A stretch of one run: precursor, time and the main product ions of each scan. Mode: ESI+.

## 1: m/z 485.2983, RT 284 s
219.1033 24
235.1698 29
249.1115 29
253.1673 23
267.1225 23
284.7303 23
285.1334 32
293.1363 32
297.0027 28
318.0688 20
330.9165 21
337.9918 25
353.8925 28
354.8665 21
364.1755 25
372.0717 25
374.8678 25
377.9218 28
382.8707 22
385.3787 26
390.3642 31
396.8314 22
412.2897 100
413.2701 29
424.1286 21
430.2956 50
431.3024 27
469.3105 24

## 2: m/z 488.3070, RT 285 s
107.0888 100
140.1492 64
175.1475 51
235.1724 56
237.0336 58
240.1969 51
241.1633 60
254.8771 55
275.1511 50
276.8836 51
276.9597 51
296.8931 51
301.9795 56
303.9262 54
344.8980 56
352.8377 53
378.8124 50
381.9174 50
387.8951 53
406.0062 74
413.2887 56
446.8988 59
448.8446 54
450.0343 52
462.8404 58
466.8178 67
469.9102 63
470.2889 83

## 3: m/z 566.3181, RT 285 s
104.1063 14
137.0612 39
155.0131 15
173.0285 21
184.0746 100
185.0849 15
219.1418 15
242.2245 12
258.1121 14
265.1487 15
277.1841 24
305.0374 18
314.1168 15
351.2395 18
364.2023 13
377.4618 14
385.2383 15
385.9261 15
387.8598 14
390.8560 18
422.7979 12
423.8911 12
434.8229 18
448.7898 12
451.4836 16
480.8402 14
484.7889 15
533.7871 14

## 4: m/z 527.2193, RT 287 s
74.9519 12
152.0048 11
194.1245 14
220.0529 11
275.1017 100
275.1476 14
276.1049 15
276.8967 16
277.1418 14
279.0434 15
291.0548 20
291.0921 11
296.9684 16
310.8449 20
318.8963 12
326.1084 13
355.3879 14
363.8794 15
364.0540 14
372.8399 17
373.8436 14
387.9262 15
422.3517 15
434.0856 13
435.3665 19
438.9116 15
444.8478 15
457.3420 15

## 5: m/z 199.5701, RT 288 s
96.9390 19
97.9913 24
101.9503 28
104.0096 18
107.9776 17
111.0447 27
116.9322 17
121.1012 28
121.9914 41
135.9700 29
138.9537 23
140.9614 100
145.1034 26
148.9761 37
152.0044 31
156.9630 33
158.9708 83
163.1115 18
166.0184 21
170.0154 57
173.0062 23
174.9740 48
176.9829 76
184.0268 21
188.0366 18
191.0090 18
194.9895 31
195.0126 19

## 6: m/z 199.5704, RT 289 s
97.9935 80
99.9919 17
107.9774 59
121.9937 27
122.0206 16
122.9470 23
131.9764 16
133.0427 33
134.9458 15
138.9536 38
140.0044 24
140.9600 98
152.0038 51
153.9824 47
156.9611 80
158.9733 100
161.0051 17
165.0645 18
166.0202 32
170.0115 54
173.0027 32
174.9738 43
176.9806 41
182.0144 71
184.0294 75
188.0221 25
191.0186 34
194.9876 16

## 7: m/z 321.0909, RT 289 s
95.0012 19
98.0335 21
100.0138 20
119.0188 21
121.9962 46
133.0393 34
135.0577 21
135.9728 33
139.0181 19
152.0022 28
154.9881 25
158.0145 19
166.0177 100
173.0035 67
184.0288 78
191.0137 32
191.0519 22
202.0387 36
209.0416 21
217.0306 27
218.0263 20
227.0360 19
238.0393 20
248.9449 40
250.0262 21
281.9797 22
285.9907 21
291.9039 20

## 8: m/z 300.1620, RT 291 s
107.0623 11
107.9761 8
109.9924 13
112.0399 12
121.9936 38
124.0128 11
135.9730 10
148.0148 13
163.0183 16
166.0185 71
170.0134 11
173.0030 48
182.0165 12
184.0297 100
191.0118 34
192.0160 11
194.9099 10
195.0071 13
197.0245 10
200.0264 16
202.0395 38
203.0416 9
206.0277 9
209.0266 17
212.9189 10
217.0314 15
220.0530 14
235.0410 8

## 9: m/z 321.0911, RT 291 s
97.9961 14
104.0076 15
107.0607 24
107.9761 16
122.9975 21
124.9953 15
135.9733 17
140.0035 19
152.0049 15
153.9516 13
156.0504 14
165.0492 15
166.0186 100
167.0246 22
173.0029 55
184.0297 96
185.0301 24
191.0138 24
191.0438 19
200.0351 15
200.9377 17
202.0394 41
209.0240 19
217.0250 13
226.0267 14
244.0427 15
262.0488 22
278.9112 14

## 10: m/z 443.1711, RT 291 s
188.0340 15
196.0299 16
198.0608 17
233.0709 17
239.0784 16
245.0702 34
250.0790 36
257.0650 16
259.0852 73
266.0740 14
291.0642 26
297.0899 22
302.1047 100
305.1155 29
309.0767 45
311.1086 69
312.1089 16
339.0815 14
342.0789 18
353.0947 16
361.0464 16
367.1171 29
385.1272 18
418.0917 20
424.0976 17
434.1214 65
435.1183 14
436.1000 18

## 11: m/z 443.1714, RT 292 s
121.9921 14
151.0545 16
184.0293 28
208.0580 14
223.0765 27
233.0712 21
236.0676 18
243.0520 13
245.0709 27
250.0802 53
252.0638 13
259.0853 54
266.0747 32
288.0889 29
291.0655 37
297.0958 24
302.1032 100
305.1107 13
309.0743 37
311.1084 64
327.0939 14
330.0773 20
348.0826 21
367.1152 19
385.1295 25
434.1247 75
435.1378 23
436.1011 16

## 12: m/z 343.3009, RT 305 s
109.1060 9
173.0492 10
181.0243 12
185.1334 10
200.0894 14
219.1797 13
227.9365 12
237.9272 11
240.2329 100
241.2371 21
250.1489 12
254.9053 10
255.9295 14
256.9397 11
257.9296 12
259.9888 10
262.1142 16
268.8620 15
269.0121 13
276.9064 11
279.9448 11
281.9128 14
282.8927 14
287.0451 12
304.9223 10
320.9178 12
323.0533 11
341.1483 12

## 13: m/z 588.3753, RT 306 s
104.1091 9
124.9931 10
158.9676 9
173.0781 10
184.0758 100
185.0739 9
186.0173 8
253.0311 7
272.1418 10
305.1158 9
306.1079 9
331.2740 13
366.4538 8
369.2708 8
370.1470 11
377.9294 10
378.6533 8
405.2983 21
412.8110 8
441.2786 12
444.5077 11
444.8057 8
454.3505 8
454.8215 9
467.0023 11
484.3416 8
490.1182 7
570.3481 9

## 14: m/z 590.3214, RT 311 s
115.0682 15
120.0960 17
157.1037 20
184.0742 100
242.0381 15
264.9670 16
279.1863 15
290.2302 16
305.1762 16
307.1506 14
308.1101 61
309.1629 14
312.9184 17
321.2282 13
331.2655 24
349.2855 22
405.2973 22
406.3023 25
428.9538 18
438.9865 13
463.8038 15
465.7473 22
480.3119 17
489.0878 18
493.8305 15
503.2731 15
506.3270 15
511.2064 17

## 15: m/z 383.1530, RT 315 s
103.0579 4
104.9994 4
132.9293 4
141.9905 4
159.0454 12
167.0804 4
175.0078 4
194.9044 4
197.0133 4
202.0719 4
215.0570 4
231.8927 4
242.8969 5
244.9203 4
246.9520 4
258.8767 5
273.9440 4
291.8985 5
295.0953 6
312.0996 6
313.2092 4
319.8992 4
325.1031 4
326.1118 4
339.1186 5
353.1315 4
355.1499 4
383.1477 100

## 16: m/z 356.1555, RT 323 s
110.9766 11
117.0692 14
119.0887 13
131.0074 13
133.1043 20
147.0310 33
156.0367 71
158.9975 23
161.1371 11
177.0082 20
182.0358 16
191.0386 14
194.0980 36
203.0237 17
211.1380 11
219.0177 16
219.0549 19
228.0566 60
231.0178 12
237.0673 35
275.1242 100
279.0433 20
293.0545 65
297.0486 14
311.0681 31
313.1482 21
321.0511 14
356.1516 27

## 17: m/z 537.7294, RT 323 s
93.0714 14
146.0698 14
147.0322 18
173.0782 13
246.0616 14
275.1232 35
297.1983 14
298.2284 16
319.1701 15
347.1413 16
356.1493 100
356.6522 57
358.1659 32
372.0296 17
374.9141 19
375.1261 14
386.1234 18
386.8766 20
387.1310 18
406.0061 16
437.0999 15
453.9182 16
461.0993 16
474.4031 15
480.4936 16
505.8170 13
510.0150 20
519.5151 17

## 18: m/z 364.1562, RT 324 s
97.0371 23
98.0257 100
99.0091 19
104.0503 19
119.0633 56
120.0486 19
126.0584 21
133.0413 32
134.0260 46
137.0358 23
145.0394 39
146.0731 18
147.0240 22
148.0431 22
151.0510 85
154.0883 21
165.0303 79
172.0574 21
173.0394 19
176.0462 39
191.0488 39
218.0604 23
219.0408 34
220.0795 20
244.0368 31
245.0207 40
262.0484 36
342.2493 22

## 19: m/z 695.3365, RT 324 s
127.0395 11
147.1010 13
201.0959 10
226.9463 9
240.1629 10
332.0000 8
333.1541 9
334.1866 11
334.8964 13
347.0894 7
380.8951 10
386.1371 16
388.8480 12
409.8810 10
440.8442 11
465.0908 7
477.3770 7
480.2467 11
485.8279 7
490.2771 10
504.8640 10
510.8648 8
533.2813 7
557.2779 18
609.0831 8
641.8903 9
651.0337 8
695.3270 100

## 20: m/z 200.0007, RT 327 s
100.9875 11
101.9518 13
107.9802 13
119.0623 17
120.9415 18
120.9568 12
122.9493 27
130.9647 14
134.9471 14
134.9700 15
138.9570 30
140.9609 59
141.9551 17
142.9549 16
148.9800 29
150.9529 15
156.9603 44
156.9766 46
157.9605 21
158.9709 100
160.9691 11
163.9797 12
168.9631 14
170.0076 12
174.9736 56
176.8979 13
176.9799 16
181.0539 13

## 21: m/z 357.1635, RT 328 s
119.0879 11
131.0018 32
138.0252 9
147.0325 44
149.0129 8
156.0379 86
158.9978 32
170.9978 14
173.0114 9
182.0347 10
185.0149 11
185.0433 8
191.0349 14
194.0954 11
195.1042 20
201.0083 16
203.0246 10
219.0171 10
219.0521 18
228.0587 72
237.0638 29
261.0281 19
276.1310 100
277.1347 15
293.0562 54
311.0665 18
315.1636 23
316.1627 11

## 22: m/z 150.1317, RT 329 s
50.9289 2
56.9107 3
91.0555 3
92.0509 3
93.0407 3
93.0698 3
94.0647 3
104.0380 3
106.0691 8
107.0763 3
108.0836 2
116.9339 3
117.0600 3
118.0683 4
119.0753 7
120.0832 12
121.0890 6
122.0980 3
126.0276 3
132.0062 3
134.0983 68
134.9515 4
135.1055 100
135.8778 2
136.1094 15
138.0929 3
148.1092 5
150.1297 23

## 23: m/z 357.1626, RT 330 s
110.1124 25
131.0011 35
146.0264 22
147.0318 52
156.0382 100
158.9979 30
182.1481 21
186.0933 23
189.1628 25
191.1441 31
195.1106 22
199.0268 38
200.0445 41
203.0233 36
217.0402 29
219.0518 34
228.0579 51
237.0588 23
239.0600 22
261.1165 21
267.1251 22
276.1289 50
293.0549 62
296.8997 24
311.0680 32
312.0741 23
353.1964 21
357.1608 41

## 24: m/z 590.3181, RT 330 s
98.9856 18
147.1188 12
148.1189 7
165.1280 15
175.1483 11
179.1070 7
179.1430 19
180.1462 10
184.0739 35
257.1313 7
260.0514 7
289.2168 22
290.2182 8
290.2387 7
293.2134 8
305.1107 13
331.2671 23
349.2789 18
350.2764 13
369.2753 9
375.2956 7
387.2957 8
403.3836 9
405.2243 8
405.3000 100
406.3020 27
418.2979 8
503.2801 20

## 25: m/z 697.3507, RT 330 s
173.1436 84
233.9124 46
260.2104 45
288.2266 59
337.8820 42
357.6612 46
365.1483 60
393.9860 42
413.2784 96
414.2658 49
418.8294 70
427.0023 49
430.1541 98
437.2037 59
438.8489 100
450.0045 47
481.3113 54
489.8099 70
492.1250 47
514.2934 79
525.8209 42
590.4507 57
608.6311 51
614.9910 63
688.0969 45
690.0142 46
695.3067 88
695.3514 49

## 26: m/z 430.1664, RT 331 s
133.0647 70
162.9213 59
179.1470 66
180.0618 61
192.9467 70
194.9045 74
201.0657 63
202.0395 64
248.9200 59
250.1807 66
258.8773 59
265.0385 61
277.0822 60
281.8897 72
288.9333 85
291.0616 60
311.0766 63
314.0390 72
315.9216 61
326.1134 100
327.1191 75
331.2690 63
334.8526 65
340.0930 59
340.8645 66
351.9052 70
374.0437 59
402.1243 100

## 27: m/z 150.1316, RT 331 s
91.0588 9
93.0753 4
104.0512 3
105.0677 3
106.0703 7
107.0764 9
107.0908 3
108.0878 2
108.9045 3
115.0533 4
118.0657 4
119.0797 5
119.9848 3
120.0822 36
120.9487 3
121.0853 11
122.0603 3
122.0977 4
123.0738 3
124.0139 4
124.0737 4
132.0794 3
133.0762 2
134.0984 68
135.1059 100
136.1088 22
148.1141 4
150.1279 15

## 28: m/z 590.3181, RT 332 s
97.0685 2
104.1071 4
120.0960 2
125.0010 6
133.0877 2
164.0129 2
184.0750 100
185.0780 11
186.0814 2
192.9423 2
226.1226 2
303.2741 2
305.1100 10
305.1624 2
306.1134 4
307.1194 2
313.0981 2
331.2605 3
331.2837 2
338.6580 2
347.8832 2
349.2806 2
367.8420 1
387.3025 4
405.3040 7
406.2994 4
571.3183 2
588.3714 3

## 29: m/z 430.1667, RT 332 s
132.9913 39
148.0357 73
149.0457 37
166.0172 58
180.0625 58
195.9646 43
196.0370 37
220.0649 44
221.0165 37
245.0907 44
256.8923 40
271.9485 39
273.8553 44
276.1983 39
278.0638 37
292.9049 57
300.8221 37
305.1209 44
326.1091 54
340.0864 37
341.0025 37
355.8610 39
358.1377 66
359.1460 40
370.8370 37
389.8417 45
402.1276 100
403.1262 73

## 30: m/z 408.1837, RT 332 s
98.0255 35
112.0407 43
126.0575 12
131.0633 33
133.0437 20
134.0247 14
140.0716 100
141.0734 12
151.0516 13
154.0886 13
156.0572 15
158.0714 21
159.0823 14
161.1077 13
175.0496 15
179.0460 15
188.0846 14
209.0552 25
228.0420 13
230.0554 17
230.0934 12
232.0657 12
244.0430 14
258.0492 12
258.0883 13
259.0819 12
288.0603 14
332.1257 12

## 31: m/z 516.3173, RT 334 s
133.0970 10
152.9905 7
157.0989 7
166.0634 9
184.0746 100
185.0799 9
207.0719 9
217.9826 8
233.9248 11
285.9407 11
308.1843 7
309.2613 12
346.9117 9
374.8296 9
379.9250 8
398.8403 9
398.9794 9
408.9953 8
416.8279 9
416.8934 8
426.9124 8
430.1959 14
430.8483 11
433.1854 9
439.1705 11
443.9966 8
447.8334 8
458.1216 8

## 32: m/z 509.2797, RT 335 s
156.0355 4
166.0171 4
191.0258 5
203.0506 3
259.0805 6
263.1206 4
291.1158 4
297.1878 5
310.2031 3
313.2072 3
318.8998 4
323.8982 5
330.2001 3
330.8694 4
331.0541 5
335.8693 5
342.3228 4
344.8792 3
350.8776 4
355.9995 4
356.3338 3
366.8540 3
371.8721 3
381.8394 4
388.8988 4
421.2031 3
431.4924 4
509.2727 100

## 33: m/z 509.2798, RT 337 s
116.9975 9
141.1499 12
173.0912 9
185.0428 12
197.0748 11
225.1838 12
229.1009 10
231.1417 10
251.0914 10
294.9518 14
305.0580 11
310.9150 12
331.2243 13
332.0470 11
347.2301 10
352.8711 10
359.8625 11
363.8907 13
395.1798 10
397.8865 12
399.9973 16
407.3182 12
411.8615 12
420.2153 9
422.9244 10
424.9363 13
469.8754 9
509.2734 100

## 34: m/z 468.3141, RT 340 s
119.0863 19
124.9977 14
135.0047 14
171.0421 14
184.0742 100
216.9290 14
244.0927 16
262.8561 18
310.8626 13
312.9152 13
316.8527 20
318.9355 13
320.8791 16
320.9040 14
334.8570 16
336.8806 13
346.3483 17
352.8774 29
353.3201 16
368.8837 17
371.1167 13
372.8708 12
379.2890 16
399.2854 17
399.3132 16
402.8445 13
413.2927 15
433.8565 13

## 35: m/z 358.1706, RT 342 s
98.9777 19
107.0866 32
121.1035 17
131.0007 29
135.0879 14
147.0315 24
156.0366 100
158.9988 25
163.1500 14
170.9984 18
182.0328 23
189.0506 25
209.0150 26
217.0362 15
219.0544 18
224.9211 15
228.0561 60
233.0303 20
237.0672 39
251.0817 17
277.1394 47
281.1217 16
293.0542 32
294.0195 14
311.0649 17
317.1744 24
321.0460 17
335.1870 18

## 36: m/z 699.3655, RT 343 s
211.9629 5
333.0596 5
357.2135 7
358.1620 5
359.1796 6
359.2513 6
423.2438 6
436.9666 7
437.1935 27
438.1983 17
449.1226 5
453.1705 9
463.8682 7
487.4477 8
493.0438 6
510.7477 6
518.9662 6
526.8756 9
537.3105 6
560.7503 8
579.1988 7
587.7845 6
612.2402 6
626.9178 9
634.8356 8
663.0981 6
696.8165 6
699.3553 100

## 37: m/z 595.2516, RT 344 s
112.9899 18
131.0035 15
158.9972 38
173.0160 10
177.0086 13
191.0252 10
199.0271 23
203.0223 18
218.0441 14
219.0183 18
237.0273 10
275.0451 32
293.0562 100
294.0621 14
303.1078 10
311.0702 24
312.0712 14
313.1438 53
314.1525 15
331.1548 31
350.1436 10
369.1867 10
372.8975 10
400.1804 11
444.8310 10
455.5222 11
534.2881 10
549.2460 13

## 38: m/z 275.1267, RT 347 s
92.0642 20
106.0737 21
114.9913 22
117.0224 23
119.0905 31
131.0049 100
134.9477 20
149.0117 19
151.0078 22
151.0640 19
152.9524 46
156.0373 41
157.0788 22
170.0258 19
181.9412 21
187.0392 21
191.0275 31
195.9114 22
201.0054 22
205.0946 21
210.9528 21
212.9505 36
217.0694 20
221.9966 21
229.0436 28
232.0350 26
235.0368 23
235.1315 41

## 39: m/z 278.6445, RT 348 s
91.0531 20
98.9876 20
101.9578 21
104.1092 30
113.0216 23
117.0708 26
125.0039 32
130.0290 20
130.0540 21
140.9561 21
152.9559 25
158.9877 24
162.9455 30
164.1225 20
167.0508 22
181.0265 33
181.9870 21
184.0751 58
184.9386 26
204.0473 23
208.0581 21
209.0899 21
219.9378 21
240.0426 20
240.0975 100
241.1137 23
254.8865 29
256.0985 21

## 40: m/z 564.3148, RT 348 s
117.0729 23
135.1157 15
146.9825 100
147.1194 17
148.9873 18
165.0016 16
176.1523 18
176.9959 14
206.0564 17
305.1172 25
350.1251 14
353.2003 17
359.2613 29
360.2548 36
360.2873 15
381.2359 45
382.2433 23
383.8800 17
393.1169 16
406.8165 15
419.1513 18
474.5158 19
505.2347 84
506.2395 48
507.2432 23
562.1987 21
562.2925 16
564.3065 20

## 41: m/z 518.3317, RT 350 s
125.0030 13
142.0047 10
143.0858 11
145.0325 9
156.0380 8
159.1207 9
184.0757 100
185.0757 10
185.1362 9
227.0602 9
237.2265 8
239.1030 8
275.0353 8
291.1226 8
304.8530 8
309.1385 7
311.2533 8
312.2640 10
333.2412 8
346.9002 10
359.0023 7
363.1394 7
379.0059 11
408.8218 10
411.2276 9
457.2271 10
496.9490 8
516.3115 9

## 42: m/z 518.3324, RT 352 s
104.1081 32
146.9852 10
152.0048 10
166.0624 14
177.9795 9
181.0245 12
184.0304 9
184.0746 100
185.0755 16
185.1335 10
198.9932 10
222.1362 11
231.0571 9
247.1616 11
287.1937 9
296.8724 9
300.0836 14
300.1595 10
317.1006 11
319.1726 10
327.1838 10
392.3366 12
400.9213 13
414.8435 10
418.7847 11
433.8148 11
445.1753 11
459.2464 10

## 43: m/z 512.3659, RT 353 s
98.9757 43
104.1094 100
132.1065 48
135.0070 17
144.0205 18
145.1068 29
147.1131 18
163.0102 21
178.1078 74
192.9589 23
207.1404 23
210.9154 17
243.1141 25
249.9225 23
260.0820 19
272.1485 18
320.1881 19
345.1676 17
348.8800 17
351.2580 26
361.2721 18
374.0551 18
390.8794 20
403.7874 24
423.8376 19
425.8434 18
432.8495 21
452.8290 23

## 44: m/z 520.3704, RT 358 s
107.0518 13
121.0971 13
125.0000 26
169.0155 11
184.0748 100
184.1008 16
236.1564 13
259.9444 10
262.0309 11
275.1644 12
304.8916 15
310.9084 14
318.0833 18
337.2737 16
341.1717 11
364.7876 13
364.9283 14
366.1268 18
387.0531 10
395.3584 12
395.9879 15
404.4801 15
415.2819 15
422.9004 11
445.1800 13
457.0276 12
498.7791 11
517.3043 14

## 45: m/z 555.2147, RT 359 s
104.1092 14
148.0487 14
153.1307 14
179.0538 13
180.9977 13
184.0746 65
230.0207 11
252.1298 11
305.1118 19
319.1879 12
330.0773 11
359.0854 12
364.3731 12
402.8524 12
406.9249 12
413.1065 11
416.1295 11
419.9340 15
436.8295 11
441.1869 13
451.1530 20
483.1776 21
487.2852 17
497.0335 12
506.8200 12
527.1777 22
528.1755 13
555.2080 100

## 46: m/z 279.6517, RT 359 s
104.1105 24
112.9923 18
118.9204 34
125.0010 83
126.0031 15
151.1424 15
156.9742 15
158.9701 15
162.9482 38
162.9848 16
180.9623 26
181.0271 51
184.0744 100
192.9627 18
194.9684 17
204.9324 15
215.1388 16
224.1101 23
227.1022 25
235.9318 16
240.0367 33
240.0642 15
240.1037 67
241.0025 23
249.0190 16
259.0433 15
259.1170 17
261.0169 19

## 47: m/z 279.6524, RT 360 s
104.1080 45
109.0042 24
109.0989 17
112.9938 62
124.9999 68
158.0456 19
162.9485 29
166.0638 16
167.0546 18
180.9585 39
181.0272 51
181.0699 22
184.0741 100
185.0776 18
192.9606 18
201.9937 17
205.9306 17
207.9116 19
210.9688 31
216.8936 18
224.2053 18
240.1023 85
241.1032 25
245.8929 17
247.1234 21
250.1064 37
254.9912 17
259.1393 19

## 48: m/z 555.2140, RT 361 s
99.9482 20
174.0403 18
184.0761 64
220.9897 20
229.1219 18
240.0980 15
288.9906 17
311.2484 17
327.0865 15
337.1543 16
337.8416 14
341.2337 19
346.8222 14
355.2639 15
366.0691 20
366.4348 19
417.2871 14
422.3106 19
441.0320 15
465.8203 19
466.8174 16
468.1987 18
468.8146 16
483.1729 19
503.1213 16
527.1815 36
528.1736 21
555.2084 100

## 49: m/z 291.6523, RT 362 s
95.0871 15
104.1085 55
105.0739 23
112.9920 40
119.0856 17
125.0024 32
131.0036 23
134.9446 21
138.0065 15
141.0412 14
149.0335 14
162.9480 53
166.0656 32
167.0419 16
175.9702 17
180.9588 32
181.0287 51
184.0752 100
189.0398 16
192.9564 34
194.9184 15
208.0078 17
222.0297 18
233.1227 15
240.1037 40
241.1032 17
261.1296 15
285.1167 16

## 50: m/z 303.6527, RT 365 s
95.0828 14
104.1078 27
111.0018 15
112.9905 24
117.0704 14
125.0009 67
138.0088 16
162.9482 20
166.0648 23
169.0180 16
177.0278 15
180.9563 27
181.0274 40
184.0386 14
184.0726 71
192.9626 34
207.9175 15
212.2368 53
231.0660 19
235.0972 15
236.9860 31
240.0997 100
241.1033 14
247.1086 16
255.0487 17
265.1002 17
273.9508 15
283.8580 15

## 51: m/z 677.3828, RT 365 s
104.1112 16
105.1086 19
107.0249 21
200.9492 15
307.1474 17
335.8914 18
349.1912 12
363.8796 13
366.1685 15
372.8786 15
446.7558 15
463.5471 12
498.0858 13
498.8678 14
512.8281 28
515.3369 12
525.2191 30
531.2383 12
542.3180 18
548.2338 12
578.9932 19
580.0280 16
582.1821 12
616.3395 13
642.7127 18
674.0281 13
674.3795 14
677.3729 100

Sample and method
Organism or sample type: Acropora yongei
Instrument: maXis
Method: C18 UPLC, positive ESI, maXis Q-TOF
Material: coral tissue extract
Extract: 70% methanol
Study: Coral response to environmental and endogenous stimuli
